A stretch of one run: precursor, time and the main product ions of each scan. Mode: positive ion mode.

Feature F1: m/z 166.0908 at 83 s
strong (>30%): 84.966 103.059 120.087
medium (5-30%): 91.062 102.053 102.975 104.002 105.050 106.968 120.986 121.090 124.981 133.984 134.986 142.989 152.959 163.970

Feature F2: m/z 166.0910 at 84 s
strong (>30%): 84.966 103.059 120.085
medium (5-30%): 77.044 79.060 91.059 102.976 105.050 124.090 133.985 142.989

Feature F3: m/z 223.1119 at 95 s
strong (>30%): 120.086
medium (5-30%): 84.967 103.060 156.980 166.093 174.991 176.985 184.973 208.939
weak (<5%): 131.053 152.956 170.965

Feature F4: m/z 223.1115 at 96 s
strong (>30%): 120.085
medium (5-30%): 103.059 121.090 130.071 134.944 156.978 158.973 166.092 174.990 176.984
weak (<5%): 84.966 131.053 138.967 149.019 184.972 188.977

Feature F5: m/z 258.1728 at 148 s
strong (>30%): 84.049 86.103 138.096 175.124 183.117 234.955
medium (5-30%): 70.071 72.087 101.075 116.075 130.103 158.096 170.065 182.135 198.936 216.944 248.944 252.962

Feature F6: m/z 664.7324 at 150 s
strong (>30%): 561.693 562.196
medium (5-30%): 138.059 167.073 185.087 186.084 204.091 279.039 303.096 353.077 510.679 511.181 556.151 562.700 574.164
weak (<5%): 129.059 480.682 485.656

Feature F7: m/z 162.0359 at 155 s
strong (>30%): 89.045 116.055 117.062 134.065 144.049
medium (5-30%): 90.050 106.070 107.053 128.029 133.054 133.984 142.991 143.042 145.058 146.065 148.014 148.045 160.042

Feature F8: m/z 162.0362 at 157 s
strong (>30%): 89.044 116.055 134.065 144.049
medium (5-30%): 107.055 117.039 117.061 119.025 128.029 133.055 145.056 146.065 148.012 148.044
weak (<5%): 91.060 92.056 105.050 106.068

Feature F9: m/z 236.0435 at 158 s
strong (>30%): 162.060
medium (5-30%): 116.054 134.064 144.049 163.064 192.039 202.021 210.048 220.033 228.057
weak (<5%): 148.044 174.026 208.012 208.029 216.943 218.016 233.988

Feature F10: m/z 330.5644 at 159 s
strong (>30%): 162.060 282.032
medium (5-30%): 163.063 192.038 202.022 210.048 220.033 228.059 238.043 246.011 254.037 256.052 264.021 300.042
weak (<5%): 144.049 190.054 208.065 283.036

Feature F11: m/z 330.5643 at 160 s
strong (>30%): 162.059 282.032
medium (5-30%): 163.063 192.037 202.022 210.047 220.032 228.058 238.042 246.011 254.037 256.053 264.022 300.042
weak (<5%): 144.049 190.054 208.065 283.034

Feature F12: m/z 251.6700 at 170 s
strong (>30%): 234.956
medium (5-30%): 70.074 84.086 86.103 102.060 130.073 130.090 147.118 174.990 198.931 216.941 234.923 235.956 236.945 249.163

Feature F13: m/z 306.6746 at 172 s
strong (>30%): 86.102 110.076 176.087 221.105 305.159
medium (5-30%): 156.083 158.097 166.064 175.123 183.116 194.098 239.117 249.102 250.088 263.908 264.211 267.110 268.116

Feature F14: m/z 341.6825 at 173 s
strong (>30%): 86.101 110.076 162.059
medium (5-30%): 83.067 102.061 111.079 155.099 156.081 166.065 207.092 221.105 235.083 249.101 252.111 253.100 267.111 306.123 324.132

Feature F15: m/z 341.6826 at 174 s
strong (>30%): 110.077
medium (5-30%): 84.087 86.102 111.076 130.070 130.089 141.108 150.065 156.081 159.097 162.061 176.085 186.129 207.095 252.112 253.096 306.122 324.131

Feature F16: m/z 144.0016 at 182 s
strong (>30%): 128.054 129.062
medium (5-30%): 91.060 97.014 101.044 102.053 105.049 107.053 117.061 130.043 130.070 132.051 133.056

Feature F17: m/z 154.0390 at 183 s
strong (>30%): 128.054 129.061 130.069 132.049 146.064
medium (5-30%): 56.965 102.052 104.058 118.070 133.057 144.050 147.070
weak (<5%): 101.044 117.063 134.026 145.058

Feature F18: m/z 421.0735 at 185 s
strong (>30%): 248.027 266.037
medium (5-30%): 86.102 120.087 136.081 146.063 186.028 204.040 220.032 222.048 230.017 238.045 240.058 249.029 257.031 267.041 284.048 421.073

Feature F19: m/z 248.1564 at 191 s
strong (>30%): 155.122 225.095
medium (5-30%): 84.087 91.060 104.065 107.055 112.117 113.076 119.054 120.061 129.143 131.054 179.090 182.076 207.085 210.072 211.079 226.099

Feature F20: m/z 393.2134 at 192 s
strong (>30%): 393.212
medium (5-30%): 72.076 84.088 86.101 120.084 129.107 136.080 150.058 164.054 179.039 185.168 216.094 277.125 300.111 326.102 377.123
weak (<5%): 110.078 146.064

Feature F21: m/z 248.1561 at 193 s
strong (>30%): 155.123 225.095
medium (5-30%): 84.087 91.060 103.060 107.054 112.117 113.076 119.054 120.062 129.144 131.054 179.089 182.076 197.100 207.085 210.072 226.098

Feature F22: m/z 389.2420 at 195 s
strong (>30%): 86.102 173.133
medium (5-30%): 70.073 110.077 120.088 129.106 130.072 137.062 147.123 159.095 161.067 174.134 189.128 201.129 202.127 220.996 252.115 336.917

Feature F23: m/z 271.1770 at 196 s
strong (>30%): 107.054 112.117 150.072 155.123 191.075
medium (5-30%): 84.087 108.058 113.076 119.054 121.070 129.144 135.049 148.057 151.078 163.081 165.095 206.123 211.039

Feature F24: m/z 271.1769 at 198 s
strong (>30%): 107.054 112.118 150.072 155.123 165.096 191.074
medium (5-30%): 84.087 108.059 113.075 120.059 120.084 121.069 129.143 135.048 148.057 151.078 163.081 206.121

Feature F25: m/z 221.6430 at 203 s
strong (>30%): 107.054 162.060
medium (5-30%): 108.058 134.065 144.049 206.122
weak (<5%): 72.086 116.054 121.070 148.043 163.062

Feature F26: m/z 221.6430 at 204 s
strong (>30%): 107.054 162.060
medium (5-30%): 108.057 206.121
weak (<5%): 72.087 105.049 121.071 134.065 144.050 176.986

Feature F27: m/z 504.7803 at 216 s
strong (>30%): 236.131 485.268 502.292
medium (5-30%): 86.101 110.077 137.064 179.075 215.142 229.160 233.152 235.146 237.135 250.148 252.115 279.137 307.204 437.216 486.272

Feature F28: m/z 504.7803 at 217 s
strong (>30%): 137.065 236.132 485.269 502.291
medium (5-30%): 86.103 110.076 120.086 159.096 179.078 229.158 235.147 237.135 250.148 279.136 307.207 324.229 438.176 486.271

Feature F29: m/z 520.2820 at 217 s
strong (>30%): 86.101 116.076 120.085 173.133 201.128 211.148 239.142 263.143
medium (5-30%): 150.063 171.117 174.136 183.154 206.123 207.084 229.159 257.152 425.240 520.283

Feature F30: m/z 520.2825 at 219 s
strong (>30%): 86.101 116.075 118.091 120.087 173.132 211.148 229.158 231.174 239.142 259.170 263.143
medium (5-30%): 136.081 183.155 201.128 212.154 257.154 264.149 406.234

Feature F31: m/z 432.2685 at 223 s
strong (>30%): 86.103 136.081 187.114 279.102
medium (5-30%): 72.087 120.086 130.091 147.117 159.096 173.132 215.106 216.126 229.157 249.162 251.105 260.201 280.107 378.167

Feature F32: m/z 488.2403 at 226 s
strong (>30%): 166.055
medium (5-30%): 86.101 120.087 126.060 130.071 138.060 159.097 166.092 167.055 199.149 201.128 233.130 243.090 273.138 295.169 428.855 446.872 488.240

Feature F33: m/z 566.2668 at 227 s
strong (>30%): 130.070 159.096 233.152 235.124 272.178 331.154
medium (5-30%): 110.077 120.086 132.107 136.082 160.099 170.066 187.087 212.104 234.138 255.153 563.285 564.291

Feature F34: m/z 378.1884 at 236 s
strong (>30%): 110.076 130.070 132.085 159.096 170.065
medium (5-30%): 120.086 137.064 142.071 144.086 150.072 160.100 171.070 224.121 234.103 242.098 252.112 303.179 376.209

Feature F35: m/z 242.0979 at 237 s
strong (>30%): 137.065 179.006 197.016
medium (5-30%): 94.047 122.042 138.068 150.072 160.996 198.021 211.078 215.026 229.090
weak (<5%): 180.013 187.079 205.091 211.032 238.018 242.097

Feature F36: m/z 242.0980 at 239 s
strong (>30%): 137.065 179.006 197.016
medium (5-30%): 94.047 122.041 138.065 160.996 180.012 187.079 198.022 205.091 211.081 215.026 229.093 238.019
weak (<5%): 150.072 192.014 242.098

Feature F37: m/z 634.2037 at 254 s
strong (>30%): 536.236 537.240
medium (5-30%): 534.221 538.235 554.246
weak (<5%): 518.226 535.221

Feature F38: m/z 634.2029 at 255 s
strong (>30%): 536.237 537.239
medium (5-30%): 534.222 538.239 554.246
weak (<5%): 345.147 518.226 522.248 535.225

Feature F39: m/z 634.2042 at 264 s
strong (>30%): 536.237
medium (5-30%): 534.221 537.240 538.238 554.247
weak (<5%): 500.214 518.224 522.247

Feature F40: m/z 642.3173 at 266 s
strong (>30%): 542.253 642.315
medium (5-30%): 159.097 543.254
weak (<5%): 86.101 263.144 337.260 345.148 401.182 506.228 522.239 523.249 524.245 536.234 541.237 542.169 544.251 560.255

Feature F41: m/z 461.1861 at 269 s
strong (>30%): 461.187
medium (5-30%): 130.055 137.064 250.148 307.104 323.096 332.117 336.109 337.108 364.146 372.156 372.650 373.151 384.155
weak (<5%): 323.132 350.141 393.663 438.677

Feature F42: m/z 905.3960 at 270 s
strong (>30%): 905.396
weak (<5%): 177.059 293.153 325.109 461.186 461.681 462.275 617.245 884.412 901.359 902.386 903.380

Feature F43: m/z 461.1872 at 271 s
strong (>30%): 461.185
medium (5-30%): 84.052 110.077 120.087 130.055 137.064 148.063 250.150 314.110 323.097 332.114 337.113 364.141 372.156 373.153 373.653 384.157 393.161

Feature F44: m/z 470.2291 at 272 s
strong (>30%): 345.147
medium (5-30%): 156.082 346.150 351.187 468.306
weak (<5%): 369.204 467.290

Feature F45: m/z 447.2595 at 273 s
strong (>30%): 375.237 447.257
medium (5-30%): 110.077 120.085 121.106 124.078 134.031 136.066 137.064 156.080 177.133 253.196 324.148 333.175 351.187 369.194 376.243 445.255

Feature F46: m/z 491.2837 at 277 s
strong (>30%): 419.264 491.283
medium (5-30%): 86.102 116.075 120.087 233.171 261.163 333.178 351.188 367.185 369.199 420.267 489.323
weak (<5%): 211.060 229.160 352.192 367.133 370.209

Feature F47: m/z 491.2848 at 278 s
strong (>30%): 367.133 419.263 491.283
medium (5-30%): 120.085 233.169 261.165 287.170 351.186 368.138 369.150 369.195 387.188 405.200 420.274 423.203 469.214 489.283 489.321

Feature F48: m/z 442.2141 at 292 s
strong (>30%): 137.064 308.071 351.088
medium (5-30%): 131.076 138.070 145.034 161.062 177.059 179.073 206.126 212.090 250.147 309.076 319.066 335.206 352.094 422.154 439.184

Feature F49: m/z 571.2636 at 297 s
strong (>30%): 571.262
medium (5-30%): 411.223 429.237 471.309 472.310 527.198 528.202 535.237 553.255 554.255 569.246
weak (<5%): 447.243 453.288 455.294 465.263 509.191 511.204 545.212

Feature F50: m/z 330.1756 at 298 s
strong (>30%): 225.135
medium (5-30%): 91.061 96.051 101.049 107.090 119.090 121.107 127.023 137.068 139.026 145.104 208.175 209.179 226.136 226.185 244.140 266.162 270.159

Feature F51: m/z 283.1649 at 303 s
strong (>30%): 206.118 215.124 224.130
medium (5-30%): 105.073 119.090 131.092 145.107 159.123 187.111 190.099 191.110 196.116 197.113 200.117 203.106 233.133 269.111 271.128

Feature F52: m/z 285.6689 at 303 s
strong (>30%): 206.119 215.124 224.128 233.133
medium (5-30%): 93.076 95.092 105.075 107.090 109.106 133.107 145.106 159.122 161.134 175.032 187.109 197.112 200.119 271.124

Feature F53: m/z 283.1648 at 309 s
strong (>30%): 206.119 215.125 224.129
medium (5-30%): 95.092 105.075 109.107 133.106 145.106 159.122 161.136 187.109 196.098 197.111 203.109 205.106 214.116 223.121 233.133

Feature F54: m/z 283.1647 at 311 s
strong (>30%): 206.118 215.122 224.128 233.134
medium (5-30%): 81.076 93.075 95.091 105.074 133.106 145.107 159.123 189.091 194.100 196.100 223.122 251.101 269.108 271.124

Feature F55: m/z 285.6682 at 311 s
strong (>30%): 206.118 215.124 224.128 233.134
medium (5-30%): 95.091 105.075 121.107 145.105 147.121 159.120 187.109 190.097 196.098 197.115 200.119 214.116 251.098 269.109

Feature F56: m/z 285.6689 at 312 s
strong (>30%): 206.118 215.124 224.129 233.133
medium (5-30%): 81.075 93.076 95.091 105.075 145.106 159.122 161.138 185.051 187.110 197.114 200.118 203.107 205.106 269.112

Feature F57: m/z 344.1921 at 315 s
strong (>30%): 222.190 239.151
medium (5-30%): 95.092 96.050 105.075 107.089 139.028 155.148 212.153 223.176 240.154 240.200 241.148 298.184 344.196
weak (<5%): 85.107 111.030 238.167

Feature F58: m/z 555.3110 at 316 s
strong (>30%): 555.311
medium (5-30%): 85.033 119.090 122.031 130.055 130.090 133.106 144.107 164.042 189.168 333.209 553.286
weak (<5%): 183.073 203.184 243.150 334.206 455.312 457.331

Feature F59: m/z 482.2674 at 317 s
strong (>30%): 335.193 353.203
medium (5-30%): 86.103 158.101 160.080 169.138 176.111 177.115 188.148 245.169 289.193 290.198 317.181 336.195 337.197 354.203
weak (<5%): 132.085 279.176

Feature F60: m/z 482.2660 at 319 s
strong (>30%): 335.192 353.204
medium (5-30%): 158.100 176.111 188.148 289.194 290.197 317.183 336.196 354.205
weak (<5%): 177.114 241.157 245.170 318.184 337.198

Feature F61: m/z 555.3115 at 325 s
strong (>30%): 333.209 555.311
medium (5-30%): 85.034 119.091 122.031 130.054 130.091 133.106 144.106 189.168 203.182 231.178 274.114 378.269 454.296 455.314 457.325
weak (<5%): 164.041

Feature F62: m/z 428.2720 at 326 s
strong (>30%): 355.266
medium (5-30%): 85.035 95.091 107.091 121.109 147.119 157.107 183.121 213.167 227.178 247.174 287.228 337.258 356.273 373.267 383.128 395.294 413.306

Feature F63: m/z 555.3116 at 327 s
strong (>30%): 455.317 555.312
medium (5-30%): 85.034 119.091 130.092 131.075 133.105 159.122 183.068 189.169 277.093 333.208 334.215 454.302 456.319 457.330 535.247 553.268

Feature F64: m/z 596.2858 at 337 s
strong (>30%): 162.059 190.054 208.065 337.255 457.261 462.269
medium (5-30%): 126.026 146.065 163.065 180.107 209.066 319.244 338.255 355.268 458.259 463.271 480.285 594.327

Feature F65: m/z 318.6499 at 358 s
strong (>30%): 264.020 282.032
medium (5-30%): 105.076 119.092 133.105 145.106 199.151 202.022 213.166 220.033 222.012 228.056 236.028 238.043 246.010 254.038 256.053 300.043

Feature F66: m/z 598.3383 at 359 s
strong (>30%): 162.060 190.054 208.064 355.267
medium (5-30%): 146.065 163.062 191.058 209.068 337.256 356.268 462.268
weak (<5%): 123.122 145.105 245.158 297.128 463.276

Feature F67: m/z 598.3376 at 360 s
strong (>30%): 162.060 190.054 208.065 355.267
medium (5-30%): 146.065 163.063 191.057 209.066 245.157 338.261 356.268 462.269
weak (<5%): 126.028 147.124 199.154 213.167 227.145 337.255

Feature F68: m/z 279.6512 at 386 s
strong (>30%): 104.112 184.078
medium (5-30%): 86.102 112.996 118.925 125.004 131.007 136.936 149.017 154.946 162.950 172.957 180.962 190.967 198.973 210.974 216.981 228.984

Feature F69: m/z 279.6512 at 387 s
strong (>30%): 104.113 112.996 125.004 154.946 184.078 216.984
medium (5-30%): 81.076 86.102 131.005 136.937 149.018 162.950 166.067 172.957 180.961 190.969 198.971 210.971

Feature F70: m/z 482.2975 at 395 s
strong (>30%): 308.297 482.297
medium (5-30%): 306.285 307.288 309.301 446.289 446.785

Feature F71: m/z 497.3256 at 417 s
strong (>30%): 184.077 497.325
medium (5-30%): 104.113 495.311
weak (<5%): 123.046 125.001 475.205 479.308

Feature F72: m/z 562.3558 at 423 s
strong (>30%): 562.353
medium (5-30%): 126.026 526.346 526.849 542.334 560.356

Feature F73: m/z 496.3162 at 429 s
strong (>30%): 496.315
medium (5-30%): 116.074 184.078

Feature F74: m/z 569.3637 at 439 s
strong (>30%): 569.364
medium (5-30%): 165.096 540.357
weak (<5%): 142.944 533.355

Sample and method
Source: Mus musculus
Mass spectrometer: impact
Preparation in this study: Frozen fecal pellets extracted with 50% methanol; reverse-phase C18 LC-MS on a Bruker maXis Impact QTOF, ESI positive mode.
Material: feces
Infection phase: pre
Time: day 0 post-infection
Latitude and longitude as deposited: 32.84 N, 117.26 W
Extract: 50% methanol
Method: LC-MS C18 positive ESI, maXis Impact
Treatment: Trypanosoma cruzi infection (CL+Luc)
Health: Chagas disease (infected)
MassIVE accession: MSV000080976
